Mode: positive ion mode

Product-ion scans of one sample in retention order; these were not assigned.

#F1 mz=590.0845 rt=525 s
108.0842 100
117.0902 96
175.1323 64
137.1065 56
186.1226 53
166.1284 48
115.0724 43
233.1737 41
244.1665 38
195.8038 38
195.1496 38
215.1487 35
81.0300 33
447.2896 33
99.0769 32
157.1206 30
563.3798 28
505.3341 28

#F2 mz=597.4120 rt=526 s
175.1319 100
117.0896 96
81.0290 76
233.1748 71
186.1243 55
223.8096 51
505.3289 48
273.1864 47
247.8299 46
99.0788 46
243.1592 45
447.2883 45
431.2792 44
166.1267 42
267.1768 42
489.3289 41
137.1067 41
215.1452 41

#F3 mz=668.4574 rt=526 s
668.4481 100
108.0843 12
117.0899 11
175.1321 10
115.0732 8
137.1048 6
166.1289 5
87.0413 5
447.2957 5
621.4125 5
99.0787 5
291.2177 4
233.1725 4
81.0298 4
666.7951 4
89.0568 3
186.1245 3
244.1667 3

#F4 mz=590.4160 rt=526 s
108.0841 100
117.0885 90
137.1060 79
175.1318 61
233.1732 61
166.1274 55
215.1486 52
505.3347 47
195.8031 46
99.0780 42
157.1212 39
115.0731 38
81.0278 35
389.2528 34
195.1478 30
87.0409 29
291.2138 29
224.1705 25

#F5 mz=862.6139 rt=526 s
244.1658 100
273.1861 89
215.1446 72
447.2941 69
175.1324 68
505.3351 67
331.2270 61
186.1223 59
117.0902 56
621.4186 54
679.4617 51
101.0942 48
302.2078 47
563.3741 43
737.5029 40
795.5507 39
233.1746 36
157.1192 32

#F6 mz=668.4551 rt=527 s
668.4478 100
117.0894 11
175.1313 10
108.0849 9
137.1056 5
115.0753 5
233.1735 4
389.2456 4
87.0425 3
166.1255 3
99.0793 3
235.1568 3
101.0943 3
333.1877 3
666.4541 3
447.2892 2
195.1491 2
563.3835 2

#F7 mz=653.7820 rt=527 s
653.7724 100
117.0893 18
166.1267 13
108.0842 10
137.1055 9
175.1327 9
99.0787 9
233.1754 8
115.0743 7
101.0935 6
195.8037 5
89.0578 5
215.1489 4
87.0409 4
133.0845 4
157.1236 4
186.1232 4
447.2934 4

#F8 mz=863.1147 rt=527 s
244.1654 100
273.1869 98
215.1450 80
302.2076 73
117.0901 66
175.1326 61
621.4208 59
186.1241 57
331.2293 54
505.3383 48
157.1215 46
563.3792 46
679.4604 45
447.3004 42
737.5025 42
389.2623 41
99.0780 41
233.1773 38

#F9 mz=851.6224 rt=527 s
233.1739 100
117.0890 99
175.1324 98
262.1948 55
115.0738 55
291.2169 46
108.0848 46
204.1550 45
99.0788 39
87.0428 36
166.1275 35
137.1062 33
101.0951 32
157.1233 30
320.2356 25
195.1467 22
349.2582 18
224.1710 17

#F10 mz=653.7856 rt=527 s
117.0899 100
108.0837 83
137.1061 81
175.1325 73
166.1278 69
215.1503 54
87.0421 49
99.0789 45
115.0742 42
233.1755 38
389.2488 35
447.2949 27
391.2344 27
491.3150 26
101.0946 26
505.3344 23
302.2076 23
195.1497 23

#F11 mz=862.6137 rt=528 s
273.1859 100
244.1659 87
215.1457 78
302.2079 73
186.1231 70
117.0894 66
621.4204 54
175.1323 53
447.2938 53
563.3775 48
679.4602 48
505.3368 47
331.2261 42
101.0946 40
233.1747 37
99.0783 37
737.5028 36
157.1202 36

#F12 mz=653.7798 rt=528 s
653.7718 100
175.1317 11
117.0899 10
108.0853 10
137.1061 7
233.1719 6
166.1269 5
101.0949 4
389.2477 4
244.1682 4
186.1232 4
505.3340 4
157.1208 4
449.2711 3
115.0746 3
99.0790 3
215.1499 3
81.0304 3

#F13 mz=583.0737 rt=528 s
117.0904 100
175.1330 53
108.0850 43
273.1862 43
389.2476 42
409.2676 41
302.2080 34
186.1228 34
81.0290 34
447.2904 32
248.1625 30
215.1452 29
267.1750 29
99.0771 28
233.1749 28
115.0742 27
247.8310 26
137.1052 24

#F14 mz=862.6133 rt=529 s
273.1869 100
244.1658 93
215.1447 89
117.0900 79
302.2072 72
186.1237 71
175.1331 67
447.2968 54
621.4191 52
679.4597 50
331.2275 50
563.3773 50
505.3369 47
737.5031 46
157.1223 42
101.0940 41
389.2648 39
99.0788 38

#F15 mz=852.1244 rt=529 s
175.1324 100
233.1745 93
117.0896 79
291.2182 63
262.1960 46
108.0840 44
115.0741 42
101.0947 39
204.1540 39
166.1257 37
137.1066 34
157.1215 27
99.0788 27
320.2372 22
195.1474 21
349.2574 20
87.0414 19
159.1367 15

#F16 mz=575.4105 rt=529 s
108.0843 100
117.0887 83
215.1480 61
137.1054 58
81.0284 40
175.1325 40
195.8038 38
195.1477 36
389.2496 32
186.1238 30
505.3330 29
166.1272 29
233.1755 29
563.3760 28
87.0417 25
447.2910 24
99.0778 21
244.1658 19

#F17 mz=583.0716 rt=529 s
117.0887 100
447.2910 68
108.0842 66
380.2432 61
186.1237 60
99.0795 56
438.2881 55
409.2644 54
505.3348 53
389.2490 53
115.0746 50
267.1770 50
247.8297 48
467.3073 47
273.1870 46
244.1646 44
81.0295 36
563.3757 35

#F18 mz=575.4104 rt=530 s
108.0841 100
117.0896 92
175.1323 75
215.1495 55
137.1048 49
186.1230 46
166.1275 43
233.1752 43
447.2921 40
195.8040 38
87.0414 37
505.3325 34
99.0794 31
389.2509 30
195.1481 26
81.0290 25
115.0740 20
157.1184 19

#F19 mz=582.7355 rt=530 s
247.8302 100
117.0889 98
409.2668 86
175.1333 85
233.1741 83
447.2914 75
81.0290 73
273.1888 61
389.2473 55
186.1239 55
248.1656 54
438.2896 50
302.2075 48
244.1637 48
467.3120 46
267.1793 44
351.2278 43
115.0740 42

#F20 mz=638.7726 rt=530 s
117.0899 100
108.0845 96
137.1058 67
175.1316 59
166.1276 36
115.0722 36
195.1488 35
621.4208 34
447.2924 31
291.2168 30
186.1223 29
99.0785 28
157.1213 28
233.1724 26
87.0430 25
81.0288 23
195.8047 22
505.3379 21

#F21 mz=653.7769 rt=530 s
653.7726 100
117.0890 7
233.1735 5
175.1317 5
87.0417 4
447.2951 4
137.1044 4
108.0849 4
215.1472 4
115.0747 3
166.1294 3
101.0942 3
273.1881 3
505.3362 2
563.3754 2
186.1234 2
507.3115 2
89.0568 2

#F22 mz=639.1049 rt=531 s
639.0977 100
117.0895 13
108.0844 11
233.1744 9
166.1271 7
137.1062 7
175.1335 7
99.0781 6
215.1485 6
157.1204 5
115.0727 5
81.0293 4
389.2498 3
244.1663 3
87.0411 3
186.1240 3
447.2963 3
563.3764 3

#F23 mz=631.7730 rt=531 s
117.0896 100
175.1317 67
137.1051 52
108.0843 44
99.0782 42
115.0749 36
233.1735 35
81.0296 26
267.1790 23
395.2558 23
447.2927 22
157.1194 22
273.1873 20
101.0938 19
389.2563 19
505.3333 19
419.2589 18
166.1264 18

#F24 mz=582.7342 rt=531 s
247.8279 100
447.2898 62
117.0898 61
215.1441 58
389.2512 55
175.1327 52
81.0283 51
273.1853 51
244.1647 50
409.2654 49
228.8144 47
99.0786 46
248.1651 43
313.1994 43
505.3409 42
438.2839 42
563.3811 41
380.2426 39

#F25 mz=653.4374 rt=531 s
653.4391 100
175.1317 7
117.0906 7
108.0842 5
99.0790 5
233.1756 4
186.1220 4
447.2901 3
157.1215 3
623.4021 3
505.3269 3
389.2452 3
166.1261 3
115.0748 3
137.1055 3
563.3802 3
311.2053 3
81.0277 2

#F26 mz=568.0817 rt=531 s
117.0900 100
175.1329 90
108.0846 89
137.1048 59
310.3103 57
282.2798 51
233.1758 45
115.0738 45
565.5683 40
166.1269 29
99.0779 29
566.5729 25
118.0931 24
311.3108 19
157.1208 19
87.0427 18
283.2826 15
299.3091 15

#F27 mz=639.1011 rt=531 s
639.0970 100
108.0836 11
117.0896 10
175.1315 9
137.1053 8
215.1492 6
166.1272 6
233.1740 5
81.0286 5
99.0793 4
115.0740 4
505.3356 3
157.1215 3
186.1246 3
273.1868 3
87.0417 3
195.1473 3
101.0944 3

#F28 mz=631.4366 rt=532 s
117.0894 100
175.1328 76
99.0793 68
233.1740 65
108.0841 45
215.1456 38
166.1282 34
447.2847 31
87.0429 31
157.1221 31
247.8259 29
482.3157 28
438.2920 25
395.2503 25
115.0734 24
505.3360 24
257.8354 23
453.7920 23

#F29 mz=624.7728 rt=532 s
622.0287 100
623.0316 18
540.0042 8
393.9687 4
477.9885 3

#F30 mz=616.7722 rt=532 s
117.0904 100
175.1319 68
108.0842 49
540.0039 35
233.1714 33
87.0417 26
393.9695 24
166.1262 22
195.1479 20
137.1052 20
389.2538 19
247.9304 18
115.0739 18
477.9893 18
455.9836 17
157.1219 17
245.9363 16
269.9390 16
